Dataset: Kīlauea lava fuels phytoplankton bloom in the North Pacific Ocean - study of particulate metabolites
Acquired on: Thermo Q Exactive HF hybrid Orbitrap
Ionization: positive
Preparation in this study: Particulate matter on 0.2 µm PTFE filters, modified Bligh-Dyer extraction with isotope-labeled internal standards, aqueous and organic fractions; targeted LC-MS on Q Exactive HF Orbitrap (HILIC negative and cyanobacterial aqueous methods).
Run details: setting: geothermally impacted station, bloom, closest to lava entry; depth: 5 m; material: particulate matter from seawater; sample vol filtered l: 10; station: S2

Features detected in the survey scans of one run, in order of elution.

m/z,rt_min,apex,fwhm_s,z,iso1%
101.0602,0.57,6.3e5,4,-,-
108.0448,0.57,4.7e5,4,-,-
143.1068,0.57,4.3e5,3,1,8
95.0190,0.57,3.8e5,3,-,-
127.0756,0.57,3.8e5,4,1,8
113.0964,0.57,2.8e5,3,-,-
100.1126,0.57,2.7e5,4,-,-
95.0860,0.57,2.3e5,3,-,-
157.1224,0.57,1.6e5,3,-,-
260.9539,0.57,1.6e5,3,-,-
153.0911,0.57,1.3e5,3,-,-
137.0598,0.57,1.2e5,3,-,-
177.0547,0.57,1.0e5,4,-,-
198.0107,0.57,9.8e4,3,-,-
122.0370,0.57,7.3e4,3,-,-
167.1067,0.57,6.9e4,3,-,-
169.1223,0.57,6.7e4,2,-,-
98.0605,0.57,6.2e4,4,-,-
112.0760,0.57,5.5e4,3,-,-
96.0449,0.57,5.2e4,4,-,-
114.0553,0.57,5.0e4,3,-,-
184.0428,0.57,4.9e4,4,-,-
151.0754,0.57,4.6e4,2,-,-
169.0859,0.57,4.2e4,2,-,-
148.0185,0.57,8.5e5,1,-,-
102.0135,0.57,5.1e5,3,-,-
176.0135,0.57,4.9e5,3,-,-
113.0601,0.57,4.6e5,4,1,7
139.1118,0.57,3.5e5,3,1,10
125.0963,0.57,3.4e5,3,-,-
136.0217,0.57,3.2e5,3,-,-
114.0917,0.57,3.1e5,4,-,-
199.0295,0.57,3.0e5,2,-,-
139.0754,0.57,2.0e5,3,-,-
125.0599,0.57,2.0e5,3,-,-
127.1120,0.57,1.4e5,3,-,-
116.1073,0.57,1.2e5,3,-,-
171.1380,0.57,1.0e5,3,-,-
155.1067,0.57,9.9e4,3,-,-
226.0532,0.57,9.3e4,3,-,-
216.0544,0.57,8.2e4,3,-,-
199.1693,0.57,7.8e4,2,-,-
97.0081,0.57,7.4e4,3,-,-
117.9908,0.58,9.2e5,1,-,-
138.4801,0.58,5.6e5,1,-,-
122.0603,0.58,3.8e5,4,-,-
200.0770,0.59,7.3e5,2,-,-
129.9794,0.59,6.9e5,1,-,-
188.9865,0.59,6.7e5,1,-,-
185.0236,0.59,5.0e5,1,-,-
316.2771,0.59,9.2e5,2,-,-
299.4745,0.59,8.6e5,2,-,-
139.5274,0.59,8.4e5,1,-,-
213.0012,0.59,8.0e5,1,-,-
333.4301,0.59,7.8e5,2,-,-
310.9513,0.59,7.6e5,1,-,-
117.0607,0.59,6.9e5,2,-,-
178.9824,0.59,6.8e5,1,-,-
279.9599,0.60,8.5e5,2,-,-
340.4466,0.60,8.0e5,2,-,-
97.0453,0.60,7.0e5,2,-,-
359.9434,0.60,8.3e5,1,-,-
360.4416,0.60,7.7e5,2,-,-
265.9670,0.60,7.6e5,4,-,-
327.6117,0.60,7.0e5,2,-,-
432.9367,0.60,7.0e5,3,-,-
104.9083,0.60,7.0e5,2,-,-
92.5229,0.60,6.8e5,3,-,-
122.6889,0.60,6.5e5,2,-,-
184.4819,0.60,6.3e5,2,-,-
128.4951,0.60,6.1e5,2,-,-
291.9287,0.60,5.8e5,2,-,-
452.8744,0.61,8.8e5,2,-,-
299.9433,0.61,8.2e5,2,-,-
263.9339,0.61,8.0e5,3,-,-
410.9170,0.61,7.8e5,2,-,-
341.4191,0.61,7.7e5,3,-,-
425.8962,0.61,7.0e5,2,-,-
346.9185,0.61,6.8e5,3,-,-
433.9332,0.61,6.3e5,3,-,-
327.9766,0.61,6.2e5,4,-,-
121.9924,0.61,6.2e5,3,-,-
350.9132,0.61,9.2e5,2,-,-
426.8946,0.61,9.2e5,2,-,-
196.0390,0.61,9.1e5,3,-,-
181.0718,0.61,9.1e5,4,-,-
491.8644,0.61,9.1e5,2,-,-
146.9804,0.61,8.6e5,7,-,-
377.2432,0.61,8.4e5,2,3,90
491.3637,0.61,8.3e5,2,-,-
438.9119,0.61,8.3e5,3,-,-
164.4919,0.61,8.3e5,2,-,-
145.4890,0.61,8.2e5,2,-,-
181.9790,0.61,8.1e5,2,-,-
148.4920,0.61,8.1e5,3,-,-
178.0152,0.61,8.0e5,3,-,-
210.4628,0.61,8.0e5,2,-,-
315.9757,0.61,7.9e5,2,-,-
394.4112,0.61,7.6e5,2,-,-
381.9049,0.61,7.5e5,2,-,-
357.9205,0.61,7.5e5,2,-,-
276.4401,0.61,7.0e5,2,-,-
500.3513,0.61,6.8e5,2,-,-
262.9975,0.61,5.6e5,2,-,-
298.9334,0.62,9.1e5,2,-,-
351.9115,0.62,8.6e5,2,-,-
231.9748,0.62,8.5e5,3,-,-
270.9547,0.62,8.4e5,2,-,-
173.9903,0.62,8.3e5,3,-,-
306.9387,0.62,8.1e5,2,-,-
140.5338,0.62,7.9e5,3,-,-
412.5625,0.62,7.8e5,2,-,-
246.9705,0.62,7.0e5,2,-,-
176.4931,0.62,6.9e5,2,-,-
372.2511,0.62,6.7e5,2,-,-
148.9905,0.62,6.6e5,2,-,-
227.4569,0.62,8.7e5,2,-,-
300.4415,0.62,8.4e5,2,-,-
433.8845,0.62,8.2e5,1,-,-
155.9804,0.62,8.1e5,3,-,-
231.9926,0.62,8.0e5,2,-,-
235.4807,0.62,7.8e5,2,-,-
499.3522,0.62,7.7e5,2,-,-
319.4469,0.62,6.4e5,2,-,-
183.0174,0.63,9.2e5,3,-,-
201.9632,0.64,4.7e5,2,-,-
208.0395,0.64,6.6e5,1,-,-
148.0275,0.64,5.7e5,1,-,-
130.0236,0.64,4.9e5,1,-,-
185.0236,0.64,4.2e5,1,-,-
294.8851,0.65,8.8e5,1,-,-
311.8171,0.65,8.8e5,1,-,-
280.8379,0.65,8.8e5,1,-,-
304.9139,0.65,7.2e5,1,-,-
173.9162,0.65,6.6e5,1,-,-
282.8349,0.65,6.2e5,1,-,-
281.8979,0.65,6.1e5,1,-,-
296.8823,0.65,6.1e5,1,-,-
183.9450,0.65,5.4e5,1,-,-
271.9190,0.65,5.0e5,1,-,-
202.9594,0.65,4.8e5,1,-,-
169.9646,0.65,4.3e5,1,-,-
273.9162,0.65,4.2e5,1,-,-
162.0149,0.68,2.8e5,1,-,-
142.0073,0.69,9.0e5,2,-,-
646.5281,0.69,9.0e5,2,-,-
192.8812,0.69,9.0e5,2,-,-
306.7656,0.69,8.8e5,2,-,-
482.6382,0.69,8.6e5,2,-,-
177.9462,0.69,8.6e5,2,-,-
544.5899,0.69,8.5e5,2,-,-
366.7212,0.69,8.4e5,2,-,-
190.8481,0.69,8.3e5,2,-,-
426.6761,0.69,8.3e5,2,-,-
310.7601,0.69,8.2e5,2,-,-
390.7200,0.69,8.1e5,2,-,-
640.5372,0.69,8.1e5,2,-,-
522.6227,0.69,7.9e5,2,-,-
800.4133,0.69,7.8e5,1,-,-
620.5481,0.69,7.7e5,1,-,-
540.5959,0.69,7.6e5,2,-,-
612.5606,0.69,7.5e5,1,-,-
720.4897,0.69,7.4e5,1,-,-
602.5486,0.69,7.4e5,1,-,-
486.6318,0.69,7.3e5,2,-,-
219.8914,0.69,7.3e5,2,-,-
670.5197,0.69,7.2e5,1,-,-
718.4652,0.69,7.1e5,2,-,-
600.5516,0.69,7.0e5,2,-,-
178.8648,0.69,7.0e5,2,-,-
356.7351,0.69,7.0e5,2,-,-
682.4992,0.69,6.9e5,1,-,-
716.4683,0.69,6.9e5,1,-,-
173.9161,0.69,6.6e5,2,-,-
250.8398,0.69,6.5e5,2,-,-
231.8746,0.69,6.4e5,2,-,-
720.4621,0.69,6.3e5,1,-,-
660.5068,0.69,6.2e5,2,-,-
308.7586,0.69,6.0e5,1,-,-
192.8453,0.69,6.0e5,2,-,-
252.8009,0.69,5.9e5,2,-,-
233.8717,0.69,5.6e5,2,-,-
760.4479,0.69,5.5e5,1,-,-
238.8205,0.69,5.5e5,2,-,-
368.7161,0.69,5.3e5,2,-,-
648.5249,0.69,5.3e5,1,-,-
758.4513,0.69,5.3e5,1,-,-
650.5215,0.69,5.3e5,1,-,-
654.5298,0.69,5.2e5,1,-,-
604.5454,0.69,5.1e5,1,-,-
818.4067,0.69,5.0e5,1,-,-
364.7243,0.69,4.9e5,2,-,-
496.6437,0.69,4.7e5,2,-,-
366.7172,0.69,4.6e5,1,-,-
840.4007,0.69,4.6e5,2,-,-
480.6399,0.69,4.5e5,1,-,-
661.5188,0.69,4.5e5,1,-,-
738.4595,0.69,4.5e5,1,-,-
389.7215,0.69,4.4e5,1,-,-
310.7556,0.69,4.4e5,1,-,-
